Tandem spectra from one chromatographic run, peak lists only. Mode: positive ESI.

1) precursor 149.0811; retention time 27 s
#m/z|relative abundance
71.050|16
81.036|25
107.074|26
108.047|15
109.055|23
110.059|13
122.060|100
126.053|20
132.044|17
132.080|47
134.056|44
135.068|21

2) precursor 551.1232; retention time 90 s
#m/z|relative abundance
117.034|3
135.044|6
145.029|3
163.039|100
164.043|10
181.050|4
195.088|37
196.093|3
197.128|11
231.015|4
393.042|3
411.066|3

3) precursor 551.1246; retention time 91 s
#m/z|relative abundance
135.044|4
145.027|4
163.039|100
164.041|10
195.088|33
197.128|20
198.131|3
411.059|4

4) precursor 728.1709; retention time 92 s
#m/z|relative abundance
163.040|33
164.044|5
197.042|4
215.054|9
359.068|3
377.084|100
378.086|14
379.099|4

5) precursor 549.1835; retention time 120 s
#m/z|relative abundance
138.066|5
163.039|23
195.088|100
196.091|11

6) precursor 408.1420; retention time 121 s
#m/z|relative abundance
138.066|14
144.037|16
149.082|6
153.043|12
166.045|20
175.050|18
187.043|5
194.080|14
195.057|6
195.088|41
196.049|9
196.088|7
204.063|25
210.077|8
214.058|4
217.070|51
223.066|13
232.072|100
233.076|4
235.081|9
237.027|4
241.077|99
242.079|5
251.045|5
269.055|13
273.051|9
287.066|15
320.106|40

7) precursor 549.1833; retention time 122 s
#m/z|relative abundance
138.066|5
163.039|24
195.088|100
196.091|11

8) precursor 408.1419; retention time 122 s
#m/z|relative abundance
138.068|9
144.038|14
149.083|4
151.096|4
153.042|18
166.046|24
175.050|13
194.079|12
195.057|9
195.087|42
196.047|5
196.091|6
201.073|6
204.064|22
210.078|9
214.061|5
217.069|43
223.068|13
232.072|100
233.073|6
235.078|8
241.078|91
251.048|5
255.040|4
269.055|15
273.050|9
287.067|18
320.107|33

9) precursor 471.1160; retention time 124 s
#m/z|relative abundance
84.961|11
117.034|5
135.045|13
138.068|7
145.026|7
163.040|100
164.043|9
195.087|57
231.022|5
237.004|4
249.029|6
255.017|6
267.046|5
273.029|12
279.041|4
297.051|14
315.064|19
341.055|3
349.059|4
387.055|5
393.050|9
405.070|7
405.170|4
411.062|12
429.069|15
468.172|5
469.151|5
469.190|4

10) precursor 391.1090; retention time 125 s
#m/z|relative abundance
138.066|19
163.040|8
195.088|100
196.091|11

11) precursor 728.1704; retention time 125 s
#m/z|relative abundance
163.039|23
195.088|7
215.053|4
374.075|4
377.085|100
378.088|11

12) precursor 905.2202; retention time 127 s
#m/z|relative abundance
163.039|100
164.042|7
195.088|54
283.061|12
325.074|9
343.076|6
374.077|53
375.081|9
377.086|8
411.056|5
517.131|16
551.135|29
551.627|9
552.137|5
573.108|5
585.111|11
747.146|35
748.147|13
749.141|5

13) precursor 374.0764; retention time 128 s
#m/z|relative abundance
84.046|4
117.033|10
135.045|23
143.003|7
145.029|21
161.010|5
163.040|100
164.044|9
195.088|11
197.133|6
200.981|4
213.010|7
231.017|5
237.006|8
255.020|14
273.031|20
372.137|5

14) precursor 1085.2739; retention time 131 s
#m/z|relative abundance
163.039|10
377.084|100
378.088|20
747.146|5

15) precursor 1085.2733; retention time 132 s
#m/z|relative abundance
163.039|16
377.084|100
378.088|19
379.088|4
747.141|5

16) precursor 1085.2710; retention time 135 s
#m/z|relative abundance
163.039|15
377.085|100
378.087|19
379.090|5
747.146|5

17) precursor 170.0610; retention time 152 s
#m/z|relative abundance
115.053|5
141.057|66
142.065|22
170.060|100

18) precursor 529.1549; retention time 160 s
#m/z|relative abundance
135.045|17
138.066|4
145.028|7
163.040|100
164.043|6
195.087|64
196.093|6
232.057|4
337.088|4
527.155|5

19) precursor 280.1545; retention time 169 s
#m/z|relative abundance
117.034|8
120.082|8
145.028|50
146.034|5
149.064|5
150.055|4
177.054|62
178.057|6
206.057|6
221.047|5
221.081|100
222.085|8
233.164|6
235.143|4

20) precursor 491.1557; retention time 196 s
#m/z|relative abundance
120.084|9
137.023|100
138.026|8
161.062|20
163.039|11
177.050|7
189.054|32
190.086|6
195.086|8
207.064|11
211.078|7
211.144|15
239.072|9
242.055|11
253.108|12
257.082|54
258.084|7
271.097|25
278.093|7
297.075|12
300.089|9
311.100|7
316.113|7
488.193|14
488.244|8
489.143|6
489.194|8
489.238|9

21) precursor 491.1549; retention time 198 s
#m/z|relative abundance
109.026|6
120.080|6
137.024|100
138.026|8
139.042|5
161.060|11
163.038|29
163.076|7
164.042|5
189.055|28
190.090|6
195.085|5
207.063|12
211.146|20
212.150|8
239.070|5
242.059|11
255.064|5
257.080|72
258.088|11
269.083|12
271.096|18
297.073|30
299.091|5
409.205|5
488.174|9
488.232|6
489.197|10

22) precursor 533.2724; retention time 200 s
#m/z|relative abundance
86.097|5
129.067|6
135.045|4
136.075|49
137.078|7
138.066|5
145.025|3
154.124|4
163.038|22
177.053|9
178.036|3
195.088|100
196.092|10
211.144|17
212.103|5
214.108|3
240.098|12
281.040|4
297.079|4
358.143|4
375.163|6
403.161|7
404.164|4
530.210|8
531.217|8

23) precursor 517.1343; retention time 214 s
#m/z|relative abundance
135.043|8
137.023|17
145.030|9
148.078|5
149.067|5
163.039|100
164.042|12
177.056|7
189.054|10
205.050|5
215.038|6
233.047|6
233.163|11
237.056|22
241.050|22
255.063|17
265.049|45
266.053|5
283.060|61
284.064|10
299.053|9
325.068|14
340.119|6
341.063|6
514.165|7
514.209|9
515.178|7
515.245|7

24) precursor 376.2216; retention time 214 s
#m/z|relative abundance
120.082|8
121.087|11
148.075|8
151.074|3
161.058|4
163.040|7
164.071|4
165.101|4
175.081|3
176.074|4
200.070|4
220.096|4
233.164|100
234.169|10
235.143|10
240.068|3
279.170|11
360.152|3
374.157|11
376.221|31

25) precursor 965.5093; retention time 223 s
#m/z|relative abundance
145.051|4
163.061|4
229.122|4
239.180|7
257.153|4
285.185|100
286.188|21
303.196|45
304.199|9

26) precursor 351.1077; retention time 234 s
#m/z|relative abundance
111.045|4
117.034|15
145.029|65
146.032|6
149.059|14
177.055|100
178.058|8

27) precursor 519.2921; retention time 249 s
#m/z|relative abundance
101.073|8
120.081|100
121.084|10
135.044|11
136.074|8
137.063|9
145.027|10
147.045|6
156.075|6
162.088|6
163.039|57
164.039|7
165.103|21
175.039|6
177.055|6
197.129|13
228.104|6
261.122|22
262.117|6
276.133|13
277.127|9
278.148|13
309.116|6
325.107|8
389.185|9
516.202|10
516.278|6
517.196|13

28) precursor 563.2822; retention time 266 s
#m/z|relative abundance
86.098|9
120.082|7
136.075|8
147.045|6
155.119|10
163.040|11
183.075|7
183.113|34
184.119|13
197.129|100
198.132|20
207.111|9
211.108|15
225.122|27
226.119|6
228.132|12
233.126|11
261.130|6
283.100|7
296.194|10
339.168|18
340.174|7
392.217|7
407.234|12
452.249|15
560.228|8
561.208|12
561.271|9

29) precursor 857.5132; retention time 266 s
#m/z|relative abundance
110.071|4
163.039|17
318.151|5
319.142|3
332.150|4
385.135|3
446.208|5
585.341|4
613.341|3
854.293|7
854.397|6
854.440|7
855.277|7
855.387|7
857.513|100

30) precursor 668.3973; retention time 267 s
#m/z|relative abundance
86.098|23
120.080|4
157.134|5
163.038|7
177.055|3
199.181|9
227.176|4
241.082|6
284.121|4
312.118|41
313.119|7
397.209|57
398.210|18
425.204|100
426.205|20
427.209|5
510.292|4
538.289|33
539.290|9
651.363|4
665.282|4
666.266|4
666.308|7

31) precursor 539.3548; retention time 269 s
#m/z|relative abundance
86.097|100
87.100|5
131.115|5
155.082|10
177.055|3
183.077|7
199.180|19
227.174|9
268.167|26
269.170|4
296.160|66
297.163|11
381.250|50
382.254|13
409.245|57
410.247|16
522.326|5
537.224|4

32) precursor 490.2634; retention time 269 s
#m/z|relative abundance
120.079|4
137.059|5
145.102|4
147.044|65
148.047|7
149.057|4
161.059|9
163.038|4
194.091|6
195.087|4
202.088|5
211.107|4
237.125|4
251.147|4
255.137|5
265.126|4
269.155|6
289.158|6
293.155|11
307.172|14
311.164|27
312.167|6
329.176|100
330.178|19
392.217|12
406.242|4
488.185|4
490.264|99

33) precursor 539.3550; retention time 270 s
#m/z|relative abundance
86.097|100
87.100|4
120.079|4
136.075|3
155.083|11
163.039|4
183.077|8
195.090|4
199.181|18
200.182|5
227.174|7
268.167|30
269.168|5
280.121|3
289.158|3
296.160|49
297.163|13
315.135|3
381.250|39
382.256|11
409.244|46
410.249|10
536.216|4
536.270|3
537.244|5
537.288|4

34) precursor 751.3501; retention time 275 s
#m/z|relative abundance
120.079|4
136.076|3
137.061|3
145.028|4
159.093|4
163.039|7
184.104|3
227.099|3
286.103|3
394.186|4
535.181|3
582.266|3
732.231|3
748.235|3
748.362|9
749.247|8
749.308|7
749.356|8
751.350|100

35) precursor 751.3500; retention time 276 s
#m/z|relative abundance
85.065|1
127.038|1
136.072|1
145.049|1
163.040|1
177.062|1
216.121|1
229.105|1
243.019|1
247.117|2
337.112|1
337.177|1
343.139|1
384.663|1
387.114|1
420.137|1
422.156|1
449.169|2
491.246|1
494.229|1
588.239|1
748.254|2
748.340|2
748.426|2
749.236|1
749.312|2
749.419|1
751.350|100

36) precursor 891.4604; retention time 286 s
#m/z|relative abundance
86.099|5
120.081|21
136.075|4
163.039|4
181.100|6
199.108|11
227.103|61
228.105|10
275.100|4
310.140|4
344.196|3
362.170|12
372.191|25
373.196|9
389.182|4
390.166|25
391.170|6
407.193|100
408.195|27
409.193|5
457.281|11
485.278|24
486.277|9
711.380|5
888.326|4
889.321|4
889.363|4
889.541|7

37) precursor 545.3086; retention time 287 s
#m/z|relative abundance
120.084|3
136.075|7
151.122|26
163.041|6
177.054|5
179.116|3
188.072|3
191.071|10
193.065|3
207.112|100
208.115|16
209.118|4
226.119|39
227.123|9
233.131|3
292.203|6
321.119|3
339.205|20
340.210|5
458.136|3
526.179|3
542.292|4
543.179|4
543.240|4
543.335|3

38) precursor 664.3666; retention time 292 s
#m/z|relative abundance
86.097|41
116.072|15
185.162|7
194.118|3
197.128|3
199.181|9
213.162|6
215.139|21
225.124|4
229.153|3
310.213|26
311.216|4
338.208|95
339.211|17
423.297|62
424.299|9
451.291|100
452.296|23
453.294|4
522.365|8
550.358|24
551.362|11
662.235|3
662.301|4
664.368|7

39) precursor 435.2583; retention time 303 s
#m/z|relative abundance
116.069|5
151.123|40
152.127|3
179.119|10
207.113|100
208.114|10
222.112|5
229.153|7
292.202|8
335.193|13

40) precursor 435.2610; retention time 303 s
#m/z|relative abundance
116.070|7
151.123|41
152.127|5
179.116|12
207.113|100
208.117|8
222.110|8
292.202|6
335.194|23
336.197|4

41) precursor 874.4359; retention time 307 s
#m/z|relative abundance
86.097|6
120.083|10
121.085|4
163.038|8
183.149|5
184.109|4
185.162|4
213.158|15
227.178|6
320.158|16
326.246|35
327.246|5
340.261|12
341.259|4
344.166|5
372.152|8
372.194|16
390.166|100
391.171|28
439.328|28
440.332|6
453.346|4
457.281|8
503.258|6
552.414|12
872.343|4
872.405|6
872.569|6

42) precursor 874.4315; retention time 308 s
#m/z|relative abundance
86.098|13
120.081|24
121.083|6
165.061|5
197.130|5
211.144|6
213.161|12
227.175|8
308.180|4
320.158|15
321.161|4
326.243|18
340.260|8
344.161|12
372.154|10
372.192|20
390.166|100
391.170|20
433.238|6
439.328|13
440.326|9
457.283|5
485.279|6
524.418|4
552.410|10
871.394|5
871.523|4
872.405|5

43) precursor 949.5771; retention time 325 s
#m/z|relative abundance
263.176|4
517.335|5
630.431|10
644.008|6
946.373|5
947.283|9
947.433|5
947.557|22
949.578|100

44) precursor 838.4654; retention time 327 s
#m/z|relative abundance
136.075|2
338.205|1
427.723|1
456.210|1
501.273|2
612.310|1
679.382|1
708.362|1
725.383|9
726.390|4
834.930|1
835.255|1
835.364|1
836.264|1
836.339|1
838.469|100

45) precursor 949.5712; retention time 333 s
#m/z|relative abundance
166.087|5
263.176|5
521.293|9
522.297|4
602.425|5
630.410|5
631.430|4
949.575|100

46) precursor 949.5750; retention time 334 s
#m/z|relative abundance
137.060|3
163.038|4
291.174|4
517.333|6
521.293|3
602.432|5
630.422|9
947.383|3
947.474|4
949.575|100

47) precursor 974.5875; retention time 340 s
#m/z|relative abundance
861.505|2
974.588|100

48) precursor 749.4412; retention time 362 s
#m/z|relative abundance
523.276|3
590.353|2
591.355|1
592.334|1
618.352|1
619.355|1
636.358|12
637.354|3
638.361|1
705.400|1
706.423|1
749.442|100

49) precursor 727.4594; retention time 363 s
#m/z|relative abundance
72.083|6
74.061|5
157.132|8
171.116|4
185.129|9
245.186|11
285.181|4
295.164|23
296.168|5
313.175|45
314.178|8
366.238|7
384.247|11
385.253|3
394.233|61
395.235|14
412.244|100
413.249|21
414.251|3
483.282|87
484.285|28
485.291|4
596.367|10
597.369|4

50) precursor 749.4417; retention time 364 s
#m/z|relative abundance
229.151|1
523.269|2
590.349|3
591.358|1
592.345|1
636.361|14
637.364|5
705.415|2
749.441|100

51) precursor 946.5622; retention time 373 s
#m/z|relative abundance
393.254|15
633.398|12
832.474|9
946.569|100

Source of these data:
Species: Coffea arabica
MS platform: maXis
Method: C18 reverse phase UHPLC, maXis Impact HD, ESI positive
Material: brewed liquid coffee
Latitude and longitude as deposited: 32.87 N, 117.23 W
Extract: ethanol-water (9:1)
Coffee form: ground
Study: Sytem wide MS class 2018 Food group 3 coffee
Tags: coffee, food, GFOP
